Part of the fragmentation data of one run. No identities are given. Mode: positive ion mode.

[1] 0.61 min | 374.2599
m/z        I(rel)
374.260    100.0
356.249    25.9
161.073    15.6
169.077    15.4
107.055    14.3
157.075    13.4
131.056    12.0
215.122    11.8
159.089    11.4
149.067    10.6
93.036     10.3
358.226    10.2
164.043    9.4
136.047    9.3
171.093    9.0
95.015     8.9
175.085    8.9
201.104    8.9
147.051    8.8
173.071    8.8
133.074    8.7
226.112    8.5
173.110    8.4
184.101    8.4
145.072    8.4
329.200    8.3
195.097    8.2
95.051     7.7

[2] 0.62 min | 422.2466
m/z        I(rel)
376.238    100.0
358.227    42.0
389.186    25.2
377.241    21.1
422.244    15.5
359.231    13.0
207.105    10.5
361.214    8.6
390.189    7.2
192.080    6.4
378.245    6.0
205.094    5.5
420.234    5.5
109.033    4.9
159.054    4.8
175.088    4.8
193.086    4.8
96.048     4.5
107.055    4.4
159.091    4.4
248.147    4.3
157.075    4.3
175.054    4.1
164.085    4.1
177.068    4.1
163.049    3.9
84.045     3.8
420.268    3.8

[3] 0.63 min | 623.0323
m/z        I(rel)
623.031    100.0
540.003    84.2
477.984    30.5
558.015    28.5
393.962    18.5
475.989    17.9
455.982    16.8
415.967    10.8
413.970    10.2
541.006    10.2
331.942    9.5
351.949    7.5
457.977    6.6
289.929    5.0
269.921    4.4
287.934    3.8
395.958    3.7

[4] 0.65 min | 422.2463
m/z        I(rel)
376.240    100.0
358.227    29.2
377.241    25.7
389.183    11.9
359.231    8.7
422.245    8.1
207.102    7.6
133.071    7.1
378.249    7.0
361.213    6.4
206.099    6.3
161.072    6.0
175.089    5.1
420.230    5.1
136.082    4.9
330.233    4.8
159.091    4.6
374.228    4.4
107.053    4.4
149.071    4.3
91.018     4.2
119.055    4.2
157.077    4.1
105.039    4.0
205.091    4.0
171.058    3.8
135.051    3.8
191.074    3.7

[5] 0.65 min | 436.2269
m/z        I(rel)
390.219    100.0
372.207    20.5
391.224    19.4
392.229    8.5
403.166    7.8
207.105    7.7
375.191    7.0
406.255    7.0
147.052    6.8
434.251    6.6
206.096    6.5
404.238    6.5
232.117    5.9
107.053    5.4
344.213    5.4
163.051    5.2
193.084    5.1
149.071    5.1
192.080    5.0
373.216    5.0
258.134    4.8
95.053     4.6
159.089    4.5
229.105    4.5
405.181    4.3
135.053    4.2
264.144    4.2
193.063    4.0

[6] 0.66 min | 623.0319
m/z        I(rel)
623.031    100.0
540.003    90.2
477.984    33.9
558.015    28.7
475.989    18.8
455.982    17.4
393.962    15.8
413.970    13.3
415.964    13.2
331.943    10.9
541.004    8.7
351.950    7.5
289.929    4.7
457.981    4.7
333.939    4.5
353.946    4.4
395.960    4.1
373.956    4.1
290.914    4.0
125.962    3.9
287.934    3.9
478.985    3.8

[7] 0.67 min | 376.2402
m/z        I(rel)
376.238    100.0
317.121    32.3
119.055    31.0
131.056    29.2
145.074    26.5
358.229    24.7
133.072    24.5
105.038    24.3
157.075    23.5
169.077    22.5
95.052     21.8
183.093    21.4
255.122    20.9
107.054    20.8
135.053    19.9
173.072    19.6
209.113    19.3
143.058    19.3
195.095    19.1
91.020     18.9
267.158    18.3
275.112    18.1
155.061    18.0
189.068    18.0
147.056    17.5
121.072    16.7
289.126    16.0
159.056    15.5

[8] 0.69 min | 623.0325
m/z        I(rel)
623.031    100.0
540.004    82.9
477.985    30.6
558.016    28.7
475.989    21.4
393.963    19.8
455.981    17.2
415.965    11.9
413.969    10.3
331.943    10.2
541.008    9.3
351.949    7.3
289.931    5.2
457.982    4.7
353.945    4.1
395.959    3.9
373.956    3.8
478.984    3.7

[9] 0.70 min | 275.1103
m/z        I(rel)
275.109    100.0
159.055    27.5
215.122    22.7
242.192    19.6
119.056    15.9
171.060    13.1
143.058    13.0
148.984    11.8
142.052    10.8
79.018     9.7
216.128    9.6
194.923    9.4
157.079    9.0
107.054    8.6
169.079    8.6
141.043    8.5
105.036    8.4
84.924     8.3
95.014     7.3
191.057    7.1
98.942     6.9
170.989    6.3
161.043    5.9
133.081    5.7
149.067    5.6
159.092    5.6
217.136    5.6
93.035     5.3

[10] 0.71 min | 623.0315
m/z        I(rel)
623.032    100.0
540.003    86.9
477.985    34.0
558.016    28.2
393.963    19.5
475.990    19.1
455.983    18.4
413.970    11.9
541.005    11.7
415.965    10.9
331.943    10.0
351.950    8.1
289.930    6.0
457.978    5.4
478.983    5.0
269.921    4.9
353.947    4.0
290.913    4.0

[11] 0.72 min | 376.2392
m/z        I(rel)
376.238    100.0
133.072    30.4
145.075    24.9
143.057    21.5
209.113    21.4
157.075    20.6
119.055    20.1
358.227    18.8
161.070    18.3
105.038    17.5
183.094    17.2
107.053    15.5
203.085    14.7
163.050    14.5
227.126    14.1
187.052    13.8
159.091    13.6
267.158    13.3
215.087    12.8
229.103    12.4
255.123    12.3
169.076    12.1
185.072    12.0
225.107    12.0
317.123    11.8
131.056    11.7
199.091    11.7
159.055    11.6

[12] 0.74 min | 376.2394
m/z        I(rel)
376.238    100.0
119.055    45.7
317.124    42.9
133.073    36.4
145.074    33.1
157.076    32.7
143.057    29.7
169.077    27.8
131.057    27.3
105.038    26.7
183.093    26.5
209.113    23.9
161.070    23.1
199.090    23.1
213.070    21.4
358.228    21.4
227.124    20.7
374.188    20.5
187.089    19.8
123.050    19.4
159.090    19.2
107.053    18.2
175.088    18.0
267.160    17.8
155.059    17.5
117.040    17.1
173.073    17.0
93.036     16.6

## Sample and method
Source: Sarcophyton glaucum
MS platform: maXis
This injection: latitude and longitude as deposited: 7.08 N, 134.26 E; genotype: clade D; material: soft coral tissue, dried; extract: dichloromethane-methanol (1:1); method: C18 reverse phase, ESI positive, maXis
Title: Sarcophyton coral samples from Palau
Tags: coral
